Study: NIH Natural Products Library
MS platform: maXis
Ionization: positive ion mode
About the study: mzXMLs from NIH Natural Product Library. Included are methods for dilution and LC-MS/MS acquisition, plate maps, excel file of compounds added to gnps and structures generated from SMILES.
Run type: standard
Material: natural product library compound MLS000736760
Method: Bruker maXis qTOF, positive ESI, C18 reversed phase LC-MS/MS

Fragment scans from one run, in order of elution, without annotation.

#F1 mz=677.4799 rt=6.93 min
BEGIN PEAKS
mz: 191.022, int: 3
mz: 200.952, int: 4
mz: 242.849, int: 3
mz: 281.305, int: 3
mz: 283.278, int: 4
mz: 313.263, int: 3
mz: 356.842, int: 3
mz: 452.828, int: 3
mz: 481.252, int: 5
mz: 556.757, int: 3
mz: 559.399, int: 3
mz: 576.140, int: 3
mz: 617.824, int: 3
mz: 627.195, int: 3
mz: 633.626, int: 3
mz: 675.347, int: 3
mz: 675.783, int: 3
mz: 677.484, int: 100
END PEAKS

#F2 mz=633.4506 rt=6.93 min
BEGIN PEAKS
mz: 129.988, int: 5
mz: 221.179, int: 6
mz: 226.958, int: 11
mz: 236.168, int: 9
mz: 291.236, int: 7
mz: 301.128, int: 7
mz: 310.325, int: 7
mz: 321.190, int: 8
mz: 355.276, int: 10
mz: 368.822, int: 7
mz: 378.238, int: 8
mz: 383.178, int: 8
mz: 437.239, int: 6
mz: 438.246, int: 6
mz: 438.980, int: 7
mz: 599.865, int: 8
mz: 620.127, int: 6
mz: 633.459, int: 100
END PEAKS

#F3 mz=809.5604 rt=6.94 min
BEGIN PEAKS
mz: 129.990, int: 21
mz: 265.972, int: 35
mz: 277.138, int: 22
mz: 283.868, int: 23
mz: 297.207, int: 20
mz: 377.171, int: 23
mz: 385.191, int: 31
mz: 386.168, int: 20
mz: 388.154, int: 20
mz: 435.767, int: 28
mz: 469.156, int: 22
mz: 523.352, int: 31
mz: 552.225, int: 21
mz: 559.371, int: 20
mz: 681.076, int: 26
mz: 781.699, int: 22
mz: 806.268, int: 23
mz: 809.556, int: 100
END PEAKS

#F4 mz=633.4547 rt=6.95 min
BEGIN PEAKS
mz: 158.966, int: 2
mz: 198.901, int: 2
mz: 201.085, int: 2
mz: 226.952, int: 3
mz: 276.707, int: 2
mz: 277.891, int: 2
mz: 325.108, int: 3
mz: 347.961, int: 2
mz: 385.179, int: 2
mz: 423.711, int: 2
mz: 437.238, int: 3
mz: 443.822, int: 3
mz: 534.903, int: 2
mz: 581.052, int: 2
mz: 606.268, int: 2
mz: 630.444, int: 2
mz: 630.774, int: 2
mz: 633.457, int: 100
END PEAKS

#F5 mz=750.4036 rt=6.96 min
BEGIN PEAKS
mz: 140.959, int: 7
mz: 149.130, int: 8
mz: 208.065, int: 7
mz: 226.875, int: 7
mz: 264.069, int: 7
mz: 329.967, int: 7
mz: 363.206, int: 8
mz: 382.310, int: 8
mz: 447.149, int: 8
mz: 579.671, int: 8
mz: 693.352, int: 24
mz: 694.330, int: 9
mz: 695.353, int: 12
mz: 696.352, int: 9
mz: 709.375, int: 100
mz: 710.386, int: 58
mz: 711.379, int: 39
mz: 712.381, int: 14
END PEAKS

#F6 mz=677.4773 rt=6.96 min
BEGIN PEAKS
mz: 129.981, int: 12
mz: 184.886, int: 10
mz: 320.851, int: 11
mz: 341.093, int: 8
mz: 367.237, int: 11
mz: 374.308, int: 9
mz: 386.168, int: 14
mz: 391.112, int: 8
mz: 404.242, int: 9
mz: 425.220, int: 8
mz: 477.700, int: 11
mz: 524.901, int: 9
mz: 549.240, int: 10
mz: 557.398, int: 8
mz: 579.954, int: 10
mz: 642.934, int: 12
mz: 675.473, int: 9
mz: 677.482, int: 100
END PEAKS

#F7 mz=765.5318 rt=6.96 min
BEGIN PEAKS
mz: 146.924, int: 9
mz: 184.891, int: 8
mz: 185.891, int: 7
mz: 232.883, int: 9
mz: 251.119, int: 10
mz: 259.060, int: 8
mz: 259.111, int: 11
mz: 276.913, int: 9
mz: 305.248, int: 8
mz: 357.813, int: 9
mz: 371.166, int: 9
mz: 386.192, int: 8
mz: 487.855, int: 9
mz: 504.412, int: 10
mz: 508.798, int: 8
mz: 610.805, int: 9
mz: 763.487, int: 9
mz: 765.534, int: 100
END PEAKS

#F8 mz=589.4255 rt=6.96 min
BEGIN PEAKS
mz: 108.073, int: 6
mz: 157.087, int: 5
mz: 218.082, int: 6
mz: 232.088, int: 5
mz: 311.252, int: 5
mz: 352.722, int: 6
mz: 361.270, int: 5
mz: 372.209, int: 5
mz: 379.226, int: 5
mz: 391.191, int: 6
mz: 418.711, int: 7
mz: 494.409, int: 5
mz: 498.329, int: 5
mz: 528.336, int: 5
mz: 564.046, int: 6
mz: 587.430, int: 5
mz: 587.619, int: 5
mz: 589.430, int: 100
END PEAKS

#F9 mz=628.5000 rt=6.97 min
BEGIN PEAKS
mz: 129.986, int: 63
mz: 158.958, int: 51
mz: 158.977, int: 66
mz: 175.042, int: 54
mz: 177.115, int: 100
mz: 184.886, int: 65
mz: 188.027, int: 73
mz: 214.965, int: 46
mz: 255.227, int: 46
mz: 271.193, int: 68
mz: 324.796, int: 70
mz: 367.878, int: 46
mz: 374.297, int: 56
mz: 380.833, int: 58
mz: 496.820, int: 55
mz: 505.307, int: 65
mz: 552.276, int: 51
mz: 624.730, int: 49
END PEAKS

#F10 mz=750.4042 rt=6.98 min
BEGIN PEAKS
mz: 147.115, int: 7
mz: 265.974, int: 8
mz: 387.207, int: 6
mz: 441.310, int: 7
mz: 548.089, int: 6
mz: 602.202, int: 7
mz: 631.446, int: 9
mz: 653.302, int: 9
mz: 654.328, int: 8
mz: 693.354, int: 22
mz: 694.348, int: 13
mz: 695.352, int: 13
mz: 695.390, int: 7
mz: 709.379, int: 100
mz: 710.386, int: 37
mz: 711.381, int: 36
mz: 712.374, int: 22
mz: 713.393, int: 9
END PEAKS

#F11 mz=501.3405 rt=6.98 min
BEGIN PEAKS
mz: 184.891, int: 28
mz: 186.915, int: 26
mz: 187.125, int: 13
mz: 187.924, int: 27
mz: 219.070, int: 10
mz: 222.011, int: 20
mz: 301.770, int: 18
mz: 386.434, int: 3
mz: 460.317, int: 15
mz: 490.333, int: 21
mz: 499.267, int: 25
mz: 501.339, int: 100
END PEAKS

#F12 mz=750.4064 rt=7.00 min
BEGIN PEAKS
mz: 164.111, int: 6
mz: 296.301, int: 7
mz: 355.846, int: 7
mz: 385.191, int: 6
mz: 433.136, int: 8
mz: 559.375, int: 7
mz: 598.247, int: 7
mz: 635.290, int: 8
mz: 653.316, int: 10
mz: 655.326, int: 7
mz: 693.349, int: 19
mz: 694.333, int: 22
mz: 695.347, int: 18
mz: 709.381, int: 100
mz: 710.379, int: 32
mz: 711.380, int: 50
mz: 712.383, int: 22
mz: 712.455, int: 7
END PEAKS

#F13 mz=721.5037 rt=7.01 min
BEGIN PEAKS
mz: 147.120, int: 11
mz: 158.966, int: 10
mz: 206.981, int: 12
mz: 214.974, int: 11
mz: 215.123, int: 15
mz: 226.946, int: 10
mz: 314.847, int: 11
mz: 325.229, int: 13
mz: 329.161, int: 13
mz: 346.792, int: 11
mz: 378.823, int: 13
mz: 385.167, int: 10
mz: 386.196, int: 14
mz: 437.838, int: 11
mz: 473.827, int: 10
mz: 554.945, int: 12
mz: 685.414, int: 11
mz: 721.503, int: 100
END PEAKS

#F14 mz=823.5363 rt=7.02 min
BEGIN PEAKS
mz: 125.103, int: 29
mz: 129.988, int: 29
mz: 226.937, int: 29
mz: 312.883, int: 34
mz: 350.204, int: 24
mz: 353.230, int: 27
mz: 355.156, int: 23
mz: 369.912, int: 23
mz: 406.819, int: 29
mz: 418.141, int: 34
mz: 439.280, int: 27
mz: 468.690, int: 47
mz: 537.244, int: 25
mz: 581.935, int: 32
mz: 624.053, int: 23
mz: 684.831, int: 28
mz: 743.898, int: 37
mz: 823.539, int: 100
END PEAKS

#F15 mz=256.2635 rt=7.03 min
BEGIN PEAKS
mz: 95.082, int: 37
mz: 100.076, int: 43
mz: 107.090, int: 41
mz: 109.103, int: 35
mz: 125.097, int: 43
mz: 128.066, int: 44
mz: 140.070, int: 35
mz: 142.994, int: 34
mz: 155.956, int: 47
mz: 169.945, int: 22
mz: 196.173, int: 46
mz: 210.125, int: 48
mz: 211.128, int: 30
mz: 213.116, int: 39
mz: 247.906, int: 39
mz: 256.260, int: 100
END PEAKS

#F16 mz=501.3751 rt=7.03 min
BEGIN PEAKS
mz: 162.940, int: 4
mz: 179.065, int: 4
mz: 201.110, int: 5
mz: 203.040, int: 4
mz: 250.086, int: 4
mz: 283.265, int: 4
mz: 297.364, int: 5
mz: 297.910, int: 4
mz: 301.217, int: 5
mz: 305.140, int: 4
mz: 369.457, int: 5
mz: 418.141, int: 4
mz: 445.471, int: 6
mz: 451.211, int: 4
mz: 457.337, int: 4
mz: 465.670, int: 4
mz: 478.409, int: 4
mz: 501.377, int: 100
END PEAKS

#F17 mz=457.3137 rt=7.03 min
BEGIN PEAKS
mz: 135.047, int: 72
mz: 184.888, int: 93
mz: 185.883, int: 59
mz: 195.068, int: 83
mz: 221.099, int: 100
mz: 231.100, int: 30
mz: 235.059, int: 96
mz: 235.178, int: 11
mz: 310.199, int: 72
mz: 349.076, int: 24
mz: 378.304, int: 83
mz: 391.195, int: 76
mz: 419.167, int: 76
mz: 455.687, int: 70
END PEAKS

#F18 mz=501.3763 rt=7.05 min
BEGIN PEAKS
mz: 125.094, int: 4
mz: 129.988, int: 4
mz: 149.062, int: 4
mz: 155.971, int: 4
mz: 177.184, int: 4
mz: 203.051, int: 4
mz: 287.204, int: 4
mz: 303.148, int: 4
mz: 305.158, int: 7
mz: 306.142, int: 4
mz: 353.661, int: 5
mz: 367.203, int: 4
mz: 421.047, int: 4
mz: 421.889, int: 4
mz: 452.802, int: 5
mz: 481.832, int: 4
mz: 486.049, int: 4
mz: 501.375, int: 100
END PEAKS

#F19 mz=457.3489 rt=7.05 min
BEGIN PEAKS
mz: 148.923, int: 5
mz: 201.138, int: 7
mz: 233.858, int: 6
mz: 261.131, int: 5
mz: 306.323, int: 5
mz: 311.132, int: 3
mz: 331.219, int: 3
mz: 335.146, int: 7
mz: 385.824, int: 3
mz: 402.826, int: 4
mz: 409.388, int: 5
mz: 410.129, int: 7
mz: 412.927, int: 6
mz: 453.073, int: 4
mz: 453.887, int: 8
mz: 454.103, int: 5
mz: 455.321, int: 5
mz: 457.351, int: 100
END PEAKS

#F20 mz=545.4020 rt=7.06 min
BEGIN PEAKS
mz: 156.133, int: 22
mz: 213.093, int: 16
mz: 219.041, int: 18
mz: 279.006, int: 13
mz: 301.214, int: 15
mz: 337.113, int: 17
mz: 339.162, int: 17
mz: 371.172, int: 19
mz: 376.293, int: 20
mz: 413.785, int: 20
mz: 418.279, int: 14
mz: 468.294, int: 25
mz: 475.145, int: 15
mz: 490.522, int: 22
mz: 502.393, int: 19
mz: 511.211, int: 21
mz: 513.382, int: 16
mz: 545.401, int: 100
END PEAKS

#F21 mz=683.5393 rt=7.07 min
BEGIN PEAKS
mz: 113.848, int: 22
mz: 163.113, int: 18
mz: 184.891, int: 15
mz: 193.082, int: 16
mz: 226.949, int: 13
mz: 240.899, int: 17
mz: 278.139, int: 14
mz: 300.858, int: 15
mz: 303.862, int: 18
mz: 312.907, int: 14
mz: 337.193, int: 15
mz: 341.060, int: 15
mz: 353.268, int: 100
mz: 354.276, int: 23
mz: 357.139, int: 14
mz: 391.399, int: 16
mz: 680.379, int: 24
mz: 680.419, int: 45
END PEAKS

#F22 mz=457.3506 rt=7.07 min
BEGIN PEAKS
mz: 156.984, int: 6
mz: 189.118, int: 8
mz: 191.964, int: 5
mz: 243.054, int: 6
mz: 261.126, int: 11
mz: 261.149, int: 5
mz: 267.068, int: 5
mz: 272.147, int: 5
mz: 313.206, int: 5
mz: 319.184, int: 5
mz: 326.084, int: 4
mz: 340.237, int: 5
mz: 360.309, int: 5
mz: 372.162, int: 4
mz: 419.680, int: 5
mz: 423.767, int: 4
mz: 455.512, int: 5
mz: 457.352, int: 100
END PEAKS

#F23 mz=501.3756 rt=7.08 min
BEGIN PEAKS
mz: 109.066, int: 16
mz: 132.989, int: 11
mz: 158.956, int: 9
mz: 170.914, int: 12
mz: 202.858, int: 9
mz: 244.262, int: 13
mz: 263.099, int: 8
mz: 275.939, int: 11
mz: 305.036, int: 10
mz: 306.170, int: 9
mz: 396.380, int: 11
mz: 418.087, int: 4
mz: 428.777, int: 7
mz: 431.737, int: 14
mz: 433.194, int: 7
mz: 494.559, int: 5
mz: 499.342, int: 11
mz: 501.376, int: 100
END PEAKS

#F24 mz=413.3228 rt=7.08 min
BEGIN PEAKS
mz: 125.017, int: 7
mz: 131.079, int: 8
mz: 137.057, int: 10
mz: 182.192, int: 14
mz: 208.116, int: 12
mz: 247.853, int: 8
mz: 261.832, int: 10
mz: 274.826, int: 10
mz: 297.011, int: 5
mz: 301.224, int: 10
mz: 306.128, int: 13
mz: 331.197, int: 9
mz: 366.402, int: 9
mz: 369.120, int: 10
mz: 371.184, int: 10
mz: 377.000, int: 10
mz: 379.385, int: 11
mz: 413.320, int: 100
END PEAKS

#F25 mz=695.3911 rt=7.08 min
BEGIN PEAKS
mz: 137.150, int: 38
mz: 151.113, int: 25
mz: 156.075, int: 25
mz: 158.966, int: 28
mz: 226.958, int: 25
mz: 279.941, int: 23
mz: 311.286, int: 31
mz: 329.161, int: 27
mz: 332.760, int: 34
mz: 335.900, int: 26
mz: 549.473, int: 29
mz: 606.428, int: 27
mz: 664.919, int: 24
mz: 670.417, int: 29
mz: 676.413, int: 29
mz: 692.462, int: 27
mz: 693.479, int: 100
mz: 695.395, int: 47
END PEAKS

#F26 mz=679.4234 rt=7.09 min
BEGIN PEAKS
mz: 133.904, int: 25
mz: 156.949, int: 18
mz: 175.087, int: 19
mz: 226.949, int: 21
mz: 240.902, int: 19
mz: 255.939, int: 16
mz: 265.960, int: 19
mz: 270.979, int: 22
mz: 287.173, int: 18
mz: 304.907, int: 19
mz: 347.315, int: 20
mz: 359.176, int: 16
mz: 508.214, int: 27
mz: 621.584, int: 19
mz: 655.417, int: 22
mz: 677.476, int: 28
mz: 677.656, int: 20
mz: 679.426, int: 100
END PEAKS

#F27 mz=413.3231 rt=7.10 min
BEGIN PEAKS
mz: 109.099, int: 7
mz: 149.130, int: 9
mz: 217.089, int: 8
mz: 224.181, int: 9
mz: 231.091, int: 7
mz: 251.037, int: 7
mz: 288.254, int: 8
mz: 321.218, int: 9
mz: 343.236, int: 6
mz: 348.032, int: 10
mz: 357.929, int: 8
mz: 358.785, int: 7
mz: 366.658, int: 10
mz: 369.449, int: 6
mz: 388.680, int: 9
mz: 392.992, int: 6
mz: 395.011, int: 7
mz: 413.326, int: 100
END PEAKS

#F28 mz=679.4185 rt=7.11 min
BEGIN PEAKS
mz: 105.075, int: 44
mz: 129.986, int: 44
mz: 170.995, int: 41
mz: 181.154, int: 47
mz: 184.891, int: 47
mz: 200.867, int: 56
mz: 236.165, int: 41
mz: 317.196, int: 52
mz: 344.820, int: 38
mz: 393.908, int: 49
mz: 436.211, int: 49
mz: 443.948, int: 38
mz: 487.331, int: 44
mz: 494.781, int: 56
mz: 545.236, int: 65
mz: 611.365, int: 45
mz: 677.500, int: 42
mz: 679.413, int: 100
END PEAKS

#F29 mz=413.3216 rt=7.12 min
BEGIN PEAKS
mz: 142.142, int: 2
mz: 187.152, int: 17
mz: 242.859, int: 11
mz: 308.872, int: 2
mz: 324.197, int: 21
mz: 331.223, int: 17
mz: 346.233, int: 10
mz: 356.132, int: 10
mz: 378.696, int: 11
mz: 411.053, int: 7
mz: 413.324, int: 100
END PEAKS

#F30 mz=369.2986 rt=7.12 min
BEGIN PEAKS
mz: 113.077, int: 26
mz: 142.160, int: 14
mz: 147.086, int: 24
mz: 161.948, int: 16
mz: 173.015, int: 7
mz: 186.886, int: 17
mz: 190.890, int: 4
mz: 254.938, int: 13
mz: 279.023, int: 16
mz: 282.867, int: 22
mz: 283.262, int: 15
mz: 307.248, int: 13
mz: 324.321, int: 16
mz: 325.320, int: 13
mz: 353.220, int: 13
mz: 367.367, int: 8
mz: 369.300, int: 100
END PEAKS
